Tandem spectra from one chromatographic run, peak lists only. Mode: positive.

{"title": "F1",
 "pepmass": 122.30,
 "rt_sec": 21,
 "m_z": [101.85, 104.86, 110.09, 110.77],
 "rel_int": [100, 3, 10, 17]}

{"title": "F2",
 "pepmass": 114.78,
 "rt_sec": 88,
 "m_z": [56.88, 68.80, 71.66, 72.86, 73.86, 82.91, 85.74, 86.92, 93.56, 94.39, 96.05, 96.82, 102.25, 103.21],
 "rel_int": [3, 10, 3, 15, 5, 7, 3, 5, 9, 15, 8, 100, 14, 9]}

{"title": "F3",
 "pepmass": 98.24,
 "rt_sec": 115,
 "m_z": [88.80, 89.41, 98.21],
 "rel_int": [22, 80, 100]}

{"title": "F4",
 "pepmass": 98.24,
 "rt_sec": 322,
 "m_z": [88.77, 89.39, 98.26],
 "rel_int": [20, 78, 100]}

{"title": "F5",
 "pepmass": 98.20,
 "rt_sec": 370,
 "m_z": [88.77, 89.41, 98.20],
 "rel_int": [24, 76, 100]}

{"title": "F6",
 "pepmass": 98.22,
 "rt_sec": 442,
 "m_z": [88.80, 89.40, 98.24],
 "rel_int": [22, 94, 100]}

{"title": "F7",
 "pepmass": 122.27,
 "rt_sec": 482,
 "m_z": [80.85, 101.85, 110.11, 110.82],
 "rel_int": [4, 100, 10, 11]}

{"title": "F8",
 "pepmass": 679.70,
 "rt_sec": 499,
 "m_z": [209.11, 336.17, 435.43, 436.52, 452.51, 453.54, 661.66, 662.65],
 "rel_int": [5, 6, 19, 7, 3, 4, 100, 33]}

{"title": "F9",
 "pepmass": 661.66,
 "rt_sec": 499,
 "m_z": [209.09, 210.18, 309.38, 326.34, 336.19, 337.30, 417.43, 435.49, 436.45, 437.54, 452.48, 453.46, 535.54, 561.68, 562.56, 563.49, 643.64, 644.71],
 "rel_int": [5, 10, 6, 34, 32, 19, 5, 26, 51, 4, 83, 19, 6, 17, 57, 10, 100, 18]}

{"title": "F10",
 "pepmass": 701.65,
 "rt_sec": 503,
 "m_z": [457.40, 458.55, 591.62, 592.68, 657.60, 658.66, 683.69, 684.72, 701.65],
 "rel_int": [1, 1, 2, 1, 2, 1, 11, 6, 100]}

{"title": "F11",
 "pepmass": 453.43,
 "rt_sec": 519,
 "m_z": [210.14, 337.32, 340.23, 390.05, 435.55, 444.66, 445.57],
 "rel_int": [7, 7, 8, 24, 6, 100, 4]}

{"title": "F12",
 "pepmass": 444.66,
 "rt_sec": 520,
 "m_z": [182.15, 209.21, 210.10, 226.25, 227.16, 326.45, 331.50, 336.26, 337.34, 340.03, 381.10, 385.89, 390.03, 394.98, 435.43, 436.11],
 "rel_int": [4, 10, 21, 19, 5, 6, 26, 21, 10, 6, 34, 4, 4, 44, 100, 56]}

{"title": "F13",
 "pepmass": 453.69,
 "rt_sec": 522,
 "m_z": [210.13, 337.23, 340.25, 390.10, 435.56, 444.66, 445.51],
 "rel_int": [7, 7, 7, 23, 4, 100, 7]}

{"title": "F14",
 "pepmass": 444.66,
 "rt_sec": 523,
 "m_z": [209.20, 210.15, 226.15, 227.12, 331.46, 336.34, 337.29, 339.78, 380.88, 381.58, 395.03, 435.62, 436.50],
 "rel_int": [8, 11, 10, 4, 23, 16, 8, 4, 10, 8, 32, 100, 7]}

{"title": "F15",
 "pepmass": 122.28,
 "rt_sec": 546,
 "m_z": [78.82, 80.80, 100.91, 101.91, 110.13, 110.81],
 "rel_int": [3, 4, 4, 100, 11, 13]}

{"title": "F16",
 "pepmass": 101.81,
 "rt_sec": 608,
 "m_z": [81.35, 90.29, 99.11],
 "rel_int": [83, 100, 10]}

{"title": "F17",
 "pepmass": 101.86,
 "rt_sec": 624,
 "m_z": [81.37, 90.32, 99.15],
 "rel_int": [88, 100, 11]}

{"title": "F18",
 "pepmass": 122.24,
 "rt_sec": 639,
 "m_z": [80.81, 101.78, 104.93, 110.16, 110.80],
 "rel_int": [5, 100, 4, 11, 14]}

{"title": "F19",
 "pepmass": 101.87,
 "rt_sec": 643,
 "m_z": [81.29, 90.27, 99.17],
 "rel_int": [88, 100, 10]}

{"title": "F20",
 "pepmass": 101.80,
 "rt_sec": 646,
 "m_z": [81.37, 90.30, 99.14, 101.96],
 "rel_int": [76, 100, 10, 4]}

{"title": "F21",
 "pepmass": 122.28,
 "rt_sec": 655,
 "m_z": [80.73, 101.88, 110.18, 110.80],
 "rel_int": [3, 100, 11, 14]}

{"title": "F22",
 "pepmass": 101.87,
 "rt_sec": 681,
 "m_z": [81.38, 90.32, 99.13],
 "rel_int": [98, 100, 11]}

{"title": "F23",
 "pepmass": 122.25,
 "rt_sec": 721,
 "m_z": [80.83, 101.88, 104.83, 110.15, 110.82],
 "rel_int": [7, 100, 3, 10, 14]}

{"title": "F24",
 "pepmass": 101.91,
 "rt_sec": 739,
 "m_z": [81.40, 90.32, 99.08, 101.86],
 "rel_int": [96, 100, 11, 3]}

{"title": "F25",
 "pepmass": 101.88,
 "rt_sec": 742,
 "m_z": [81.36, 90.31, 99.18],
 "rel_int": [86, 100, 10]}

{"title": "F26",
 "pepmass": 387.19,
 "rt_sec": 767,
 "m_z": [118.82, 126.94, 137.00, 144.92, 203.10, 233.11, 245.11, 263.07, 265.09, 281.07, 369.30],
 "rel_int": [18, 31, 6, 8, 4, 17, 16, 55, 33, 100, 35]}

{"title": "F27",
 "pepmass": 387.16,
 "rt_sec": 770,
 "m_z": [118.87, 126.94, 136.97, 144.98, 203.00, 233.07, 245.07, 263.12, 265.10, 281.11, 369.31],
 "rel_int": [22, 41, 8, 15, 6, 17, 15, 55, 32, 100, 30]}

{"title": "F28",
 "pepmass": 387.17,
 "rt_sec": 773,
 "m_z": [118.95, 126.88, 137.01, 144.99, 203.02, 223.00, 233.12, 245.03, 263.09, 265.19, 281.20, 369.31],
 "rel_int": [17, 25, 6, 9, 4, 4, 15, 12, 50, 20, 100, 37]}

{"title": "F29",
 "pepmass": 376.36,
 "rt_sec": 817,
 "m_z": [209.08, 210.05, 219.17, 275.27, 292.21, 293.24, 302.20, 358.41],
 "rel_int": [19, 4, 3, 6, 11, 84, 100, 31]}

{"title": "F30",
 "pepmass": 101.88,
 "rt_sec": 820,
 "m_z": [81.38, 90.32, 99.11, 101.98],
 "rel_int": [100, 97, 11, 5]}

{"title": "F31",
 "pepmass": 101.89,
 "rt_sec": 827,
 "m_z": [81.38, 90.30, 99.09, 101.91],
 "rel_int": [88, 100, 10, 3]}

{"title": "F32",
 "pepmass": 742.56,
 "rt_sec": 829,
 "m_z": [449.35, 461.31, 639.45, 657.49, 675.47],
 "rel_int": [11, 4, 11, 66, 100]}

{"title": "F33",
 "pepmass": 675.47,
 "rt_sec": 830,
 "m_z": [265.29, 405.33, 449.38, 461.54, 497.38, 515.52, 621.63, 639.51, 657.60],
 "rel_int": [6, 3, 12, 7, 3, 9, 14, 29, 100]}

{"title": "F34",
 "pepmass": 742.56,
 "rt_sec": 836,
 "m_z": [449.33, 461.51, 639.51, 657.49, 675.47, 689.37, 707.32],
 "rel_int": [13, 3, 11, 70, 100, 4, 3]}

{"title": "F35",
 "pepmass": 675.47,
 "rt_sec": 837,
 "m_z": [265.10, 405.25, 449.28, 461.40, 515.48, 603.59, 621.59, 639.56, 657.50],
 "rel_int": [4, 3, 11, 10, 7, 4, 14, 30, 100]}

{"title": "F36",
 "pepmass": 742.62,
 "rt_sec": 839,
 "m_z": [449.42, 461.41, 639.50, 657.58, 675.46, 689.50],
 "rel_int": [14, 4, 11, 63, 100, 3]}

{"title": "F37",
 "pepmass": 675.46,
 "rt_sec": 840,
 "m_z": [265.21, 405.35, 449.32, 461.41, 487.33, 497.55, 515.48, 621.61, 639.52, 657.53],
 "rel_int": [7, 3, 10, 6, 4, 3, 6, 10, 28, 100]}

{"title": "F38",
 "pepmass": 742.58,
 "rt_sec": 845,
 "m_z": [449.33, 461.48, 639.48, 657.49, 675.50, 689.43],
 "rel_int": [12, 4, 11, 69, 100, 4]}

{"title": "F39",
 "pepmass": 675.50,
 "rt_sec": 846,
 "m_z": [265.16, 405.41, 449.28, 461.47, 515.39, 621.64, 639.55, 657.53],
 "rel_int": [4, 7, 10, 7, 7, 11, 28, 100]}

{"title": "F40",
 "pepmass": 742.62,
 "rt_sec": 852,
 "m_z": [449.33, 461.42, 639.53, 657.48, 675.48, 689.59],
 "rel_int": [12, 4, 10, 61, 100, 3]}

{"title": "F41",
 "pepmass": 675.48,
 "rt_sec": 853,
 "m_z": [265.18, 405.38, 449.29, 461.36, 515.39, 603.52, 621.56, 639.59, 657.51],
 "rel_int": [5, 6, 12, 9, 8, 4, 14, 31, 100]}

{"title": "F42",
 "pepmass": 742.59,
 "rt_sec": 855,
 "m_z": [449.41, 461.38, 639.57, 657.51, 675.47, 689.56],
 "rel_int": [12, 5, 11, 72, 100, 4]}

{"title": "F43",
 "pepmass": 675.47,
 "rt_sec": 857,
 "m_z": [265.27, 349.25, 387.27, 449.32, 461.53, 515.47, 621.57, 639.61, 657.52],
 "rel_int": [5, 4, 3, 13, 7, 8, 11, 28, 100]}

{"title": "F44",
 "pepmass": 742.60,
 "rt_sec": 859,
 "m_z": [449.29, 461.41, 639.53, 657.49, 675.50, 689.43, 707.32],
 "rel_int": [14, 5, 11, 71, 100, 4, 4]}

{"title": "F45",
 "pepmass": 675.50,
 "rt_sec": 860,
 "m_z": [265.21, 405.35, 449.42, 461.41, 515.42, 603.59, 621.50, 639.51, 657.53],
 "rel_int": [3, 4, 13, 7, 5, 4, 9, 29, 100]}

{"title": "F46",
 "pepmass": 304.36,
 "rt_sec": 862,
 "m_z": [90.84, 212.18, 213.26, 262.92],
 "rel_int": [11, 100, 11, 3]}

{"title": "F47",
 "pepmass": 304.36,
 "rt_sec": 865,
 "m_z": [90.89, 212.19, 213.18, 262.81, 280.87],
 "rel_int": [10, 100, 10, 8, 6]}

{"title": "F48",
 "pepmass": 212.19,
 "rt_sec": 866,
 "m_z": [68.80, 71.88, 82.90, 96.90, 170.05, 212.17],
 "rel_int": [13, 28, 18, 6, 3, 100]}

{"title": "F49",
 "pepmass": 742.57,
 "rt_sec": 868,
 "m_z": [449.33, 461.37, 639.59, 657.58, 675.50, 689.49],
 "rel_int": [15, 6, 13, 80, 100, 4]}

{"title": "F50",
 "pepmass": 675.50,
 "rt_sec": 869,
 "m_z": [265.19, 331.26, 405.40, 449.36, 461.37, 497.50, 515.54, 621.49, 639.57, 657.58],
 "rel_int": [6, 3, 7, 11, 9, 3, 8, 10, 31, 100]}

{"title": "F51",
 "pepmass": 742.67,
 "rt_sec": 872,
 "m_z": [449.38, 461.44, 639.45, 657.49, 675.46, 689.46, 707.40],
 "rel_int": [13, 5, 10, 73, 100, 4, 3]}

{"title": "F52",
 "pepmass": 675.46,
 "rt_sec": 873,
 "m_z": [265.22, 405.31, 449.36, 461.43, 497.54, 515.39, 621.53, 639.54, 657.50],
 "rel_int": [5, 5, 14, 11, 3, 4, 14, 31, 100]}

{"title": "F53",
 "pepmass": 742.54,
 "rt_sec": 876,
 "m_z": [449.33, 461.46, 639.61, 657.56, 675.48, 689.40],
 "rel_int": [15, 6, 13, 81, 100, 3]}

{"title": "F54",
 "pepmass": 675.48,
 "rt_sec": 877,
 "m_z": [265.27, 449.36, 461.37, 515.43, 621.59, 639.52, 657.54],
 "rel_int": [4, 11, 11, 7, 8, 32, 100]}

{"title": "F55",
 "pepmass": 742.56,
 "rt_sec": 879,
 "m_z": [449.32, 461.36, 639.58, 657.50, 675.56, 689.61],
 "rel_int": [16, 6, 13, 79, 100, 4]}

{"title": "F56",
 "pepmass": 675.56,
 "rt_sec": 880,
 "m_z": [265.28, 405.30, 449.39, 461.42, 515.39, 603.60, 621.46, 639.51, 657.53],
 "rel_int": [4, 5, 9, 11, 6, 3, 10, 32, 100]}

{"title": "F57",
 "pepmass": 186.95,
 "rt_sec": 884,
 "m_z": [96.84, 114.83, 124.87, 135.89, 140.86, 142.88, 145.76, 163.90],
 "rel_int": [21, 50, 46, 5, 4, 48, 100, 21]}

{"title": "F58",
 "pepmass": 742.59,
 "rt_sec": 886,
 "m_z": [449.41, 461.48, 639.51, 657.48, 675.49, 689.40],
 "rel_int": [15, 5, 12, 75, 100, 3]}

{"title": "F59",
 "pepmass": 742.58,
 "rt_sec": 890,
 "m_z": [449.38, 461.34, 639.49, 657.51, 675.48, 689.46],
 "rel_int": [15, 5, 11, 77, 100, 3]}

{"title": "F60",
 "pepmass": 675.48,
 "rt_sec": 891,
 "m_z": [265.18, 349.38, 405.33, 449.32, 461.41, 515.46, 603.61, 621.52, 639.57, 657.53],
 "rel_int": [6, 3, 4, 13, 12, 8, 6, 12, 28, 100]}

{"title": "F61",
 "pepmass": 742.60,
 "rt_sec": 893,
 "m_z": [449.40, 461.45, 639.57, 657.57, 675.48, 689.45],
 "rel_int": [15, 6, 12, 75, 100, 4]}

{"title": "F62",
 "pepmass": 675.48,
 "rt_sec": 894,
 "m_z": [405.39, 449.44, 461.47, 515.46, 603.55, 621.58, 639.63, 657.52],
 "rel_int": [5, 13, 8, 8, 4, 14, 34, 100]}

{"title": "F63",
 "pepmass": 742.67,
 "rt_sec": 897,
 "m_z": [449.30, 461.42, 639.56, 657.51, 675.47],
 "rel_int": [14, 6, 13, 72, 100]}

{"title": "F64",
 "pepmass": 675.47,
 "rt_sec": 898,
 "m_z": [265.12, 405.43, 431.32, 449.41, 461.38, 497.46, 515.45, 603.53, 621.59, 639.59, 657.51],
 "rel_int": [6, 6, 3, 12, 8, 4, 7, 4, 11, 34, 100]}

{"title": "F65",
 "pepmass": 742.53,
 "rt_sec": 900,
 "m_z": [449.32, 461.39, 639.49, 657.53, 675.45, 689.48],
 "rel_int": [12, 5, 10, 67, 100, 3]}

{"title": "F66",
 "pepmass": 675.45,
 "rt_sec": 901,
 "m_z": [265.18, 405.42, 449.39, 461.44, 515.50, 603.63, 621.46, 639.64, 657.53],
 "rel_int": [4, 5, 11, 10, 7, 3, 7, 31, 100]}

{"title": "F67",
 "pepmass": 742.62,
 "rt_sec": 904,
 "m_z": [449.40, 461.43, 639.58, 657.53, 675.45],
 "rel_int": [13, 5, 11, 71, 100]}

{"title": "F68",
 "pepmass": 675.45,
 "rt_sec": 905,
 "m_z": [265.26, 405.27, 449.33, 461.50, 497.53, 515.36, 603.65, 621.50, 639.50, 657.50],
 "rel_int": [6, 6, 11, 6, 3, 7, 3, 12, 35, 100]}

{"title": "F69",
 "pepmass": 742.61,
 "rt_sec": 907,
 "m_z": [449.40, 461.43, 639.60, 657.49, 675.54, 689.47],
 "rel_int": [14, 4, 10, 70, 100, 3]}

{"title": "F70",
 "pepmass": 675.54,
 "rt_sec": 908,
 "m_z": [265.22, 405.27, 449.42, 461.34, 487.51, 515.49, 621.56, 639.53, 657.59],
 "rel_int": [5, 6, 13, 8, 4, 5, 12, 27, 100]}

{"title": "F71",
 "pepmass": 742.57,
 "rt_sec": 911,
 "m_z": [449.39, 461.46, 621.54, 639.46, 657.58, 675.48, 689.42, 707.45],
 "rel_int": [14, 5, 3, 10, 71, 100, 3, 3]}

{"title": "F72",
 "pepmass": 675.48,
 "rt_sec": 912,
 "m_z": [265.29, 449.44, 461.48, 515.46, 603.62, 621.57, 639.49, 657.52],
 "rel_int": [4, 10, 8, 9, 3, 9, 25, 100]}

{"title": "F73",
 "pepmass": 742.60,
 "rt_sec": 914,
 "m_z": [449.38, 461.48, 639.58, 657.58, 675.56, 689.51, 707.38],
 "rel_int": [12, 4, 11, 74, 100, 4, 4]}

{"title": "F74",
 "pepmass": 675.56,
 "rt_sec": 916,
 "m_z": [265.24, 405.39, 449.33, 461.44, 515.52, 603.58, 621.63, 639.53, 657.60],
 "rel_int": [7, 6, 14, 8, 11, 4, 11, 33, 100]}

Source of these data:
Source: Celastrus orbiculatus
Mass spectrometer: Thermo LTQ
Project: 20200424 Celastrace orbiculatus CBNU
